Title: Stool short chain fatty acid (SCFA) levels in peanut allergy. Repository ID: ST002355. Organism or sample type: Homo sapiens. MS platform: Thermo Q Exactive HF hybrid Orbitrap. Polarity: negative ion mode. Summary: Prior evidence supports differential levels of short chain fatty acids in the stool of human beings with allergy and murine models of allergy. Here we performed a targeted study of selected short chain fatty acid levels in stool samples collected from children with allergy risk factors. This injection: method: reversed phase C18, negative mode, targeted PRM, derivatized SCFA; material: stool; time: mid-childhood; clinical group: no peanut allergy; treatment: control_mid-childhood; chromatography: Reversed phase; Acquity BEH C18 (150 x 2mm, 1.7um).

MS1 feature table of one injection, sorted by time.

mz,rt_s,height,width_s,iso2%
343.8936,449,3.8e3,8,-
377.8577,449,3.7e3,3,-
328.1166,449,6.4e3,3,-
174.9142,450,7.6e3,9,-
320.9038,450,6.3e3,64,-
240.9028,450,4.3e3,3,-
325.0978,450,2.1e4,3,-
178.0251,450,1.9e4,3,-
166.0137,450,7.8e3,5,-
324.0450,450,3.8e3,2,-
174.9257,450,3.7e3,10,-
321.1919,450,2.2e4,17,-
439.0907,450,1.3e4,3,-
291.8838,450,7.7e3,64,-
411.8938,450,5.8e3,42,-
377.8672,450,4.5e3,6,-
324.1202,450,4.1e3,3,-
266.9102,451,6.4e3,63,-
323.9094,451,6.1e3,6,-
222.9059,451,4.3e3,19,-
198.9660,451,4.1e3,26,-
186.8874,451,3.6e3,2,-
313.1083,451,1.4e4,3,-
359.1140,451,6.5e3,3,-
305.9178,451,6.1e3,64,-
389.1799,451,4.3e3,11,-
364.8780,451,3.8e3,10,-
427.1012,451,1.3e4,2,-
248.8908,451,4.3e3,10,-
322.1954,451,4.2e3,12,-
190.9467,451,5.0e3,46,-
319.8878,451,4.2e3,47,-
298.9433,452,4.3e3,8,-
299.0959,452,9.6e3,24,-
378.1673,453,6.6e3,3,-
186.0013,453,4.3e3,11,-
324.8823,453,4.1e3,26,-
156.9149,453,3.9e3,13,-
241.9135,453,3.9e3,4,-
210.9495,453,3.8e3,2,-
